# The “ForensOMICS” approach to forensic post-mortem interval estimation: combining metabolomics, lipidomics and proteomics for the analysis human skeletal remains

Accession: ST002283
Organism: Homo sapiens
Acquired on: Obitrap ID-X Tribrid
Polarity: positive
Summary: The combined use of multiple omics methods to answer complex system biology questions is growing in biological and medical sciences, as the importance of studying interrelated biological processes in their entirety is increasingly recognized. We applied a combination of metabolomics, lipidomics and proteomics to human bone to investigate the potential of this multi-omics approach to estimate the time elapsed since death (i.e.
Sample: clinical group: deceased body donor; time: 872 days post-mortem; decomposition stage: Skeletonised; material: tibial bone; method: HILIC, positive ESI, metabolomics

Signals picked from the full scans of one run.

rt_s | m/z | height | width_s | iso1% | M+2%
174 | 481.3274 | 1.2e5 | 4 | - | -
174 | 517.3253 | 7.2e4 | 4 | - | -
174 | 368.2425 | 6.2e4 | 12 | - | -
174 | 533.8410 | 5.3e4 | 8 | - | -
174 | 439.3158 | 5.0e4 | 10 | - | -
175 | 274.2368 | 3.3e5 | 3 | 21 | -
175 | 129.1382 | 1.8e5 | 3 | - | -
175 | 399.3576 | 1.5e5 | 4 | - | -
175 | 208.1325 | 1.5e5 | 4 | - | -
175 | 568.3621 | 8.4e4 | 3 | - | -
175 | 403.2799 | 8.0e4 | 3 | - | -
175 | 597.7494 | 7.6e4 | 23 | - | -
175 | 298.1851 | 7.1e4 | 13 | - | -
175 | 583.0379 | 5.1e4 | 2 | - | -
175 | 612.5029 | 4.3e4 | 13 | - | -
175 | 863.5340 | 5.1e5 | 4 | 90 | -
175 | 568.0288 | 2.1e5 | 5 | - | -
175 | 393.2745 | 2.0e5 | 7 | - | -
175 | 298.2367 | 1.0e5 | 6 | - | -
175 | 441.3313 | 9.3e4 | 9 | - | -
175 | 325.2195 | 8.3e4 | 7 | - | -
175 | 351.2636 | 8.1e4 | 3 | - | -
175 | 565.3600 | 7.6e4 | 6 | - | -
175 | 298.1617 | 7.1e4 | 7 | - | -
175 | 265.1901 | 6.8e4 | 6 | - | -
175 | 139.1225 | 6.6e4 | 15 | - | -
175 | 274.2733 | 5.7e4 | 5 | - | -
175 | 267.2058 | 5.7e4 | 5 | - | -
175 | 452.3936 | 5.1e4 | 5 | - | -
175 | 424.2723 | 4.5e4 | 3 | - | -
176 | 885.5475 | 3.5e5 | 6 | 83 | -
176 | 236.1637 | 2.5e5 | 8 | - | -
176 | 246.2055 | 2.2e5 | 4 | - | -
176 | 327.2267 | 2.1e5 | 5 | - | -
176 | 907.5605 | 1.7e5 | 8 | 120 | -
176 | 397.2692 | 1.4e5 | 7 | - | -
176 | 311.1744 | 1.0e5 | 3 | - | -
176 | 277.1902 | 9.1e4 | 8 | - | -
176 | 416.3364 | 5.9e4 | 12 | - | -
176 | 394.2579 | 5.0e4 | 7 | - | -
176 | 611.0515 | 4.7e5 | 7 | 104 | -
176 | 284.2211 | 2.0e5 | 7 | - | -
176 | 582.7041 | 1.6e5 | 6 | - | -
176 | 300.2887 | 1.6e5 | 4 | - | -
176 | 185.0914 | 5.7e4 | 4 | - | -
176 | 446.3104 | 4.8e4 | 4 | - | -
177 | 224.1274 | 3.3e5 | 5 | - | -
177 | 202.1067 | 8.6e4 | 3 | - | -
177 | 362.2319 | 7.7e4 | 10 | - | -
177 | 597.7137 | 6.7e4 | 4 | - | -
177 | 282.2781 | 6.4e4 | 4 | - | -
177 | 328.2654 | 6.3e4 | 22 | - | -
177 | 554.3913 | 6.2e4 | 4 | - | -
177 | 411.2851 | 5.4e4 | 10 | - | -
177 | 286.1752 | 5.1e4 | 3 | - | -
177 | 133.0854 | 5.0e4 | 6 | - | -
177 | 445.7890 | 4.0e4 | 8 | - | -
177 | 496.4198 | 4.0e4 | 3 | - | -
178 | 455.3123 | 1.1e5 | 4 | - | -
178 | 286.1389 | 9.4e4 | 4 | - | -
178 | 155.0810 | 4.4e4 | 4 | - | -
178 | 316.2472 | 3.3e5 | 4 | - | -
178 | 173.4613 | 2.2e5 | 3 | - | -
178 | 930.0754 | 1.4e5 | 7 | - | -
178 | 166.0857 | 1.3e5 | 4 | - | -
178 | 385.2195 | 1.1e5 | 12 | - | -
178 | 343.1604 | 1.1e5 | 5 | - | -
178 | 952.0885 | 1.0e5 | 5 | - | -
178 | 160.0963 | 8.1e4 | 5 | - | -
178 | 506.3912 | 6.6e4 | 11 | - | -
178 | 365.1429 | 5.8e4 | 3 | - | -
178 | 392.2425 | 5.8e4 | 4 | - | -
178 | 254.1127 | 5.7e4 | 7 | - | -
178 | 495.8130 | 5.1e4 | 5 | - | -
179 | 372.2741 | 3.9e5 | 5 | 20 | -
179 | 400.3052 | 7.0e4 | 7 | - | -
179 | 250.9991 | 5.3e4 | 9 | - | -
180 | 625.7271 | 4.5e5 | 7 | 73 | -
180 | 316.2836 | 4.5e5 | 7 | - | -
180 | 640.4024 | 3.9e5 | 5 | 85 | -
180 | 655.0781 | 2.7e5 | 6 | 78 | -
180 | 267.1307 | 2.4e5 | 5 | - | -
180 | 381.2381 | 2.1e5 | 5 | - | -
180 | 242.1743 | 1.9e5 | 3 | - | -
180 | 267.1696 | 1.8e5 | 6 | - | -
180 | 951.5872 | 1.4e5 | 6 | 43 | -
180 | 929.5732 | 1.4e5 | 5 | 46 | -
180 | 471.7946 | 1.2e5 | 15 | - | -
180 | 311.2317 | 1.0e5 | 10 | - | -
180 | 563.7355 | 9.7e4 | 6 | - | -
180 | 350.2433 | 9.4e4 | 4 | - | -
180 | 294.2165 | 9.3e4 | 3 | - | -
180 | 973.5990 | 8.4e4 | 4 | 100 | -
180 | 228.1951 | 8.4e4 | 5 | - | -
180 | 497.3576 | 8.1e4 | 6 | - | -
180 | 220.1326 | 7.5e4 | 3 | - | -
180 | 995.6115 | 6.7e4 | 4 | - | -
180 | 167.1061 | 5.9e4 | 3 | - | -
180 | 593.0859 | 5.4e4 | 3 | - | -
180 | 486.3414 | 5.1e4 | 10 | - | -
180 | 272.2211 | 4.9e4 | 6 | - | -
180 | 163.1225 | 4.6e4 | 3 | - | -
180 | 149.0957 | 3.9e4 | 3 | - | -
180 | 127.0860 | 5.0e5 | 2 | 13 | -
180 | 103.0860 | 4.0e5 | 3 | - | -
180 | 229.1903 | 4.0e5 | 3 | 13 | -
180 | 273.2164 | 3.2e5 | 4 | 20 | -
180 | 216.1012 | 1.9e5 | 3 | - | -
180 | 669.7532 | 1.6e5 | 6 | 99 | -
180 | 214.1221 | 1.4e5 | 3 | - | -
180 | 371.2538 | 1.2e5 | 4 | - | -
180 | 684.7629 | 9.2e4 | 8 | - | -
180 | 214.1178 | 8.5e4 | 2 | - | -
180 | 197.1278 | 8.3e4 | 4 | - | -
180 | 209.1278 | 7.7e4 | 5 | - | -
180 | 237.1477 | 7.0e4 | 6 | - | -
180 | 251.1746 | 6.5e4 | 7 | - | -
180 | 217.1048 | 5.8e4 | 3 | - | -
180 | 663.4522 | 5.3e4 | 12 | - | -
180 | 255.2059 | 4.8e4 | 9 | - | -
180 | 614.4820 | 4.1e4 | 7 | - | -
181 | 202.1795 | 3.7e5 | 8 | 14 | -
181 | 167.0785 | 3.5e5 | 4 | - | -
181 | 300.2887 | 2.5e5 | 2 | - | -
181 | 129.1382 | 1.3e5 | 3 | - | -
181 | 225.1227 | 9.0e4 | 5 | - | -
181 | 513.3519 | 8.5e4 | 3 | - | -
181 | 309.1589 | 8.5e4 | 3 | - | -
181 | 462.2901 | 7.1e4 | 5 | - | -
181 | 275.1745 | 6.5e4 | 8 | - | -
181 | 511.8277 | 6.4e4 | 7 | - | -
181 | 418.2642 | 5.9e4 | 5 | - | -
181 | 651.1183 | 5.2e4 | 5 | 112 | -
181 | 815.0762 | 4.8e4 | 8 | - | -
181 | 146.0937 | 4.6e4 | 3 | - | -
182 | 159.1123 | 2.4e5 | 4 | - | -
182 | 299.1704 | 5.9e4 | 2 | - | -
183 | 371.3264 | 3.1e5 | 5 | 23 | -
183 | 703.5730 | 2.1e5 | 6 | 45 | -
183 | 288.2524 | 2.0e5 | 5 | 15 | -
183 | 239.1747 | 1.4e5 | 7 | - | -
183 | 243.1695 | 1.2e5 | 5 | - | -
183 | 363.2634 | 1.0e5 | 5 | - | -
183 | 259.1644 | 9.7e4 | 6 | - | -
183 | 449.1997 | 9.5e4 | 5 | - | -
183 | 323.1316 | 7.6e4 | 3 | - | -
183 | 291.1945 | 6.3e4 | 8 | - | -
183 | 699.1041 | 5.9e4 | 8 | - | -
183 | 281.1466 | 5.4e4 | 3 | - | -
183 | 540.0935 | 4.8e4 | 7 | - | -
183 | 212.1639 | 4.1e4 | 7 | - | -
184 | 156.1126 | 1.1e5 | 3 | - | -
184 | 158.0806 | 9.5e4 | 6 | - | -
184 | 226.1794 | 5.3e4 | 8 | - | -
184 | 227.1270 | 4.0e4 | 4 | - | -
184 | 684.4276 | 1.1e5 | 8 | - | -
184 | 387.2373 | 7.9e4 | 23 | - | -
184 | 173.0237 | 7.8e4 | 4 | - | -
184 | 598.0839 | 7.0e4 | 22 | - | -
184 | 279.1582 | 4.7e4 | 24 | - | -
184 | 369.2266 | 4.6e4 | 13 | - | -
184 | 296.2293 | 4.5e4 | 7 | - | -
185 | 133.0313 | 3.9e5 | 5 | - | -
185 | 260.2211 | 1.8e5 | 4 | - | -
185 | 734.5194 | 1.5e5 | 3 | - | -
185 | 526.4297 | 1.5e5 | 8 | - | -
185 | 248.1637 | 1.0e5 | 7 | - | -
185 | 844.0826 | 9.6e4 | 6 | - | -
185 | 656.5288 | 9.5e4 | 5 | - | -
185 | 122.0959 | 9.5e4 | 5 | - | -
185 | 612.4245 | 7.9e4 | 6 | - | -
185 | 398.3118 | 7.4e4 | 3 | - | -
185 | 902.6256 | 7.4e4 | 5 | - | -
185 | 321.2163 | 7.2e4 | 5 | - | -
185 | 172.0962 | 6.8e4 | 9 | - | -
185 | 924.1370 | 6.5e4 | 7 | - | -
185 | 572.9318 | 5.8e4 | 7 | - | -
185 | 427.2298 | 5.6e4 | 27 | - | -
185 | 436.3988 | 5.2e4 | 9 | - | -
185 | 729.5895 | 5.2e4 | 5 | - | -
185 | 427.3155 | 5.0e4 | 9 | - | -
185 | 285.2165 | 4.9e4 | 3 | - | -
185 | 789.6112 | 4.8e4 | 5 | - | -
185 | 537.5340 | 4.6e4 | 11 | - | -
185 | 714.4477 | 4.5e4 | 4 | - | -
185 | 319.2007 | 4.1e4 | 5 | - | -
186 | 324.2160 | 4.0e5 | 9 | 22 | -
186 | 340.2587 | 2.9e5 | 4 | 23 | -
186 | 151.0418 | 1.9e5 | 4 | - | -
186 | 325.1860 | 1.9e5 | 3 | - | -
186 | 857.5960 | 1.6e5 | 5 | - | -
186 | 427.2176 | 1.6e5 | 3 | - | -
186 | 666.3886 | 1.5e5 | 4 | - | -
186 | 136.1116 | 1.4e5 | 4 | - | -
186 | 816.6381 | 1.3e5 | 24 | - | -
186 | 173.4614 | 1.3e5 | 3 | - | -
186 | 710.4146 | 1.3e5 | 3 | - | -
186 | 343.2585 | 1.1e5 | 6 | - | -
186 | 309.2051 | 1.0e5 | 10 | - | -
186 | 347.2615 | 8.5e4 | 11 | - | -
186 | 313.1850 | 7.1e4 | 8 | - | -
186 | 353.2429 | 6.5e4 | 5 | - | -
186 | 341.2428 | 5.8e4 | 5 | - | -
186 | 197.0373 | 5.1e4 | 3 | - | -
186 | 245.1488 | 5.1e4 | 8 | - | -
186 | 269.1582 | 4.3e4 | 9 | - | -
186 | 441.3313 | 3.9e4 | 4 | - | -
186 | 534.3106 | 3.7e5 | 5 | 21 | -
186 | 578.3366 | 3.4e5 | 3 | 17 | -
186 | 622.3625 | 2.4e5 | 3 | - | -
186 | 241.1903 | 2.1e5 | 5 | - | -
186 | 300.1545 | 1.3e5 | 4 | - | -
186 | 362.2530 | 1.3e5 | 5 | - | -
186 | 211.1070 | 1.2e5 | 3 | - | -
186 | 250.1430 | 1.1e5 | 4 | - | -
186 | 385.2694 | 1.1e5 | 5 | - | -
186 | 336.2160 | 1.1e5 | 6 | - | -
186 | 754.4405 | 1.0e5 | 2 | - | -
186 | 154.0970 | 8.7e4 | 3 | - | -
186 | 472.2756 | 8.7e4 | 5 | - | -
186 | 462.3051 | 8.0e4 | 3 | - | -
186 | 357.2741 | 7.0e4 | 9 | - | -
186 | 313.1497 | 6.5e4 | 3 | - | -
186 | 699.4385 | 6.2e4 | 7 | - | -
186 | 499.3725 | 5.8e4 | 7 | - | -
186 | 149.0704 | 5.3e4 | 7 | - | -
186 | 666.4653 | 5.3e4 | 5 | - | -
186 | 222.1152 | 5.2e4 | 2 | - | -
186 | 399.2234 | 4.9e4 | 4 | - | -
186 | 332.3300 | 4.9e4 | 4 | - | -
186 | 240.1951 | 4.7e4 | 3 | - | -
186 | 270.1440 | 4.5e4 | 6 | - | -
186 | 182.0806 | 4.4e4 | 6 | - | -
186 | 230.2108 | 4.3e4 | 6 | - | -
186 | 296.1597 | 4.0e4 | 8 | - | -
187 | 485.2595 | 5.1e5 | 3 | 25 | -
187 | 507.2411 | 3.0e5 | 3 | 25 | -
187 | 180.1013 | 2.3e5 | 4 | - | -
187 | 153.0654 | 8.4e4 | 4 | - | -
187 | 161.0916 | 3.3e5 | 4 | - | -
187 | 183.0734 | 2.8e5 | 3 | - | -
187 | 100.0753 | 1.3e5 | 4 | - | -
187 | 529.2231 | 6.9e4 | 3 | - | -
187 | 408.2511 | 6.2e4 | 7 | - | -
187 | 265.1152 | 5.9e4 | 5 | - | -
187 | 350.0927 | 5.4e4 | 7 | - | -
187 | 110.0596 | 5.0e4 | 5 | - | -
188 | 210.1118 | 1.2e5 | 6 | - | -
188 | 419.3150 | 7.9e4 | 17 | - | -
188 | 149.0626 | 6.9e4 | 3 | - | -
188 | 306.1052 | 5.8e4 | 3 | - | -
188 | 201.9751 | 5.7e4 | 5 | - | -
188 | 464.3724 | 5.1e4 | 5 | - | -
188 | 367.2583 | 4.8e4 | 5 | - | -
188 | 288.1909 | 4.6e4 | 2 | - | -
188 | 497.3573 | 4.1e4 | 3 | - | -
188 | 490.2847 | 3.4e5 | 6 | 22 | -
188 | 267.2059 | 2.6e5 | 4 | 14 | -
188 | 326.2316 | 1.7e5 | 13 | - | -
188 | 284.1233 | 1.6e5 | 5 | - | -
188 | 196.0962 | 8.2e4 | 5 | - | -
188 | 115.1226 | 8.0e4 | 5 | - | -
188 | 224.1000 | 7.5e4 | 4 | - | -
188 | 358.2581 | 6.3e4 | 8 | - | -
188 | 307.2006 | 5.0e4 | 6 | - | -
189 | 159.0759 | 2.7e5 | 3 | - | -
189 | 208.0962 | 4.2e4 | 3 | - | -
189 | 256.1324 | 4.2e4 | 3 | - | -
189 | 204.1336 | 4.1e4 | 3 | - | -
190 | 167.1537 | 3.1e5 | 3 | - | -
190 | 268.1535 | 1.1e5 | 5 | - | -
190 | 299.1704 | 5.7e4 | 4 | - | -
190 | 150.1272 | 4.7e4 | 4 | - | -
190 | 250.9993 | 4.0e4 | 31 | - | -
190 | 393.3108 | 4.0e4 | 4 | - | -
190 | 446.2588 | 4.5e5 | 5 | 19 | -
190 | 306.2054 | 1.5e5 | 7 | - | -
190 | 160.1326 | 1.3e5 | 3 | - | -
190 | 430.2639 | 1.0e5 | 9 | - | -
190 | 452.2772 | 9.5e4 | 6 | 34 | -
190 | 496.3033 | 9.3e4 | 6 | 64 | -
190 | 181.0578 | 9.2e4 | 4 | - | -
190 | 292.2109 | 8.9e4 | 4 | - | -
190 | 168.0649 | 8.1e4 | 5 | - | -
190 | 228.1951 | 6.2e4 | 13 | - | -
190 | 178.1220 | 5.4e4 | 20 | - | -
190 | 128.0701 | 4.1e4 | 8 | - | -
190 | 124.0752 | 4.1e4 | 3 | - | -
190 | 842.0229 | 4.1e4 | 12 | - | -
190 | 518.8178 | 3.9e4 | 5 | - | -
191 | 302.1337 | 9.7e4 | 4 | - | -
191 | 474.2898 | 9.3e4 | 5 | 65 | -
191 | 317.2426 | 5.1e4 | 4 | - | -
191 | 173.4590 | 2.6e5 | 3 | - | -
191 | 583.0742 | 1.0e5 | 3 | - | -
191 | 324.1156 | 1.0e5 | 5 | - | -
191 | 567.6942 | 6.5e4 | 7 | - | -
191 | 369.2744 | 5.4e4 | 4 | - | -
191 | 282.2054 | 5.4e4 | 9 | - | -
191 | 266.1377 | 5.2e4 | 3 | - | -
191 | 280.0959 | 5.0e4 | 18 | - | -
191 | 499.3725 | 4.8e4 | 4 | - | -
191 | 314.1704 | 4.8e4 | 9 | - | -
191 | 492.8151 | 4.6e4 | 4 | - | -
191 | 369.3477 | 4.4e4 | 4 | - | -
191 | 336.1520 | 4.0e4 | 4 | - | -
191 | 124.0389 | 3.9e4 | 10 | - | -
192 | 215.1747 | 1.1e5 | 6 | - | -
192 | 627.1005 | 4.3e4 | 6 | - | -
193 | 340.2111 | 1.8e5 | 6 | 21 | -
193 | 237.1590 | 1.6e5 | 6 | - | -
193 | 518.3156 | 6.9e4 | 7 | - | -
194 | 358.2066 | 4.5e5 | 6 | 15 | -
194 | 410.1704 | 2.1e5 | 6 | 22 | -
194 | 341.1801 | 1.4e5 | 6 | - | -
194 | 259.2008 | 1.4e5 | 5 | - | -
194 | 386.2381 | 6.8e4 | 5 | - | -
194 | 562.3415 | 4.9e4 | 9 | - | -
194 | 297.1799 | 4.6e4 | 6 | - | -
194 | 144.1014 | 4.3e4 | 5 | - | -
194 | 385.2073 | 8.7e4 | 9 | - | -
194 | 339.2271 | 7.7e4 | 5 | - | -
194 | 407.1889 | 6.5e4 | 6 | - | -
194 | 123.0470 | 6.1e4 | 4 | - | -
194 | 540.3291 | 6.0e4 | 8 | 70 | -
195 | 352.2311 | 1.6e5 | 4 | - | -
195 | 270.2166 | 1.1e5 | 5 | - | -
195 | 173.4621 | 9.8e4 | 3 | - | -
195 | 261.1589 | 7.8e4 | 6 | - | -
195 | 231.1332 | 4.2e4 | 3 | - | -
195 | 144.9817 | 3.1e5 | 15 | - | -
195 | 128.1429 | 1.3e5 | 5 | - | -
195 | 250.1154 | 1.0e5 | 4 | - | -
195 | 281.2214 | 1.0e5 | 5 | - | -
195 | 297.2163 | 9.0e4 | 5 | - | -
195 | 227.2110 | 7.2e4 | 5 | - | -
195 | 228.1335 | 5.5e4 | 5 | - | -
195 | 211.1071 | 4.6e4 | 6 | - | -
195 | 584.4717 | 4.3e4 | 5 | - | -
196 | 129.0653 | 2.5e5 | 4 | - | -
196 | 229.1538 | 2.5e5 | 4 | - | -
196 | 330.2265 | 1.6e5 | 5 | - | -
196 | 363.1619 | 1.5e5 | 5 | - | -
196 | 222.1481 | 1.1e5 | 6 | - | -
196 | 564.2645 | 9.4e4 | 3 | - | -
196 | 744.5814 | 9.2e4 | 4 | - | -
196 | 252.0737 | 7.2e4 | 4 | - | -
196 | 229.1903 | 6.3e4 | 6 | - | -
196 | 583.7427 | 4.3e4 | 10 | - | -
196 | 214.1179 | 2.9e5 | 5 | - | -
196 | 169.0966 | 2.8e5 | 4 | - | -
196 | 344.2423 | 1.3e5 | 8 | - | -
196 | 700.5549 | 1.0e5 | 6 | - | -
196 | 453.7847 | 8.7e4 | 9 | - | -
196 | 259.1756 | 7.9e4 | 5 | - | -
196 | 147.0759 | 7.8e4 | 3 | - | -
196 | 606.3680 | 7.7e4 | 6 | - | -
196 | 287.2319 | 6.6e4 | 6 | - | -
196 | 584.3551 | 6.0e4 | 9 | - | -
196 | 349.1827 | 5.7e4 | 16 | - | -
196 | 370.2584 | 5.4e4 | 31 | - | -
196 | 628.3816 | 5.3e4 | 12 | - | -
196 | 690.9946 | 5.2e4 | 22 | - | -
196 | 653.4122 | 5.0e4 | 43 | - | -
196 | 338.1951 | 4.9e4 | 4 | - | -
196 | 892.5383 | 4.4e4 | 4 | - | -
196 | 230.1743 | 4.4e4 | 3 | - | -
196 | 945.6488 | 3.9e4 | 14 | - | -
198 | 297.1535 | 2.2e5 | 6 | 19 | -
198 | 314.1800 | 2.2e5 | 6 | - | -
198 | 342.2116 | 8.8e4 | 6 | - | -
198 | 178.1333 | 8.1e4 | 4 | - | -
198 | 436.1792 | 5.9e4 | 5 | - | -
198 | 171.1122 | 5.4e4 | 5 | - | -
198 | 319.1354 | 3.2e5 | 6 | - | -
198 | 216.1952 | 2.4e5 | 6 | - | -
198 | 285.2164 | 1.6e5 | 6 | - | -
198 | 338.1312 | 1.2e5 | 5 | - | -
198 | 316.1494 | 9.3e4 | 5 | - | -
198 | 319.2006 | 8.9e4 | 5 | - | -
198 | 169.0755 | 8.6e4 | 5 | - | -
198 | 232.1900 | 5.5e4 | 7 | - | -
198 | 837.0871 | 4.2e4 | 13 | - | -
198 | 395.2898 | 4.2e4 | 7 | - | -
198 | 550.9194 | 4.2e4 | 13 | - | -
198 | 555.8540 | 4.1e4 | 5 | - | -
198 | 333.2625 | 3.9e4 | 6 | - | -
199 | 225.1591 | 1.5e5 | 6 | - | -
199 | 360.2737 | 4.6e4 | 10 | - | -
199 | 211.1435 | 1.4e5 | 6 | - | -
199 | 271.2009 | 7.7e4 | 5 | - | -
199 | 246.2057 | 5.7e4 | 6 | - | -
199 | 157.0967 | 4.2e4 | 6 | - | -
200 | 295.2007 | 6.8e4 | 5 | - | -
200 | 236.1638 | 4.8e4 | 9 | - | -
200 | 196.0963 | 4.6e4 | 8 | - | -
200 | 275.1094 | 4.4e5 | 7 | - | -
200 | 298.1852 | 1.4e5 | 7 | - | -
200 | 363.2636 | 4.4e4 | 11 | - | -
201 | 343.2949 | 4.0e5 | 5 | 20 | -
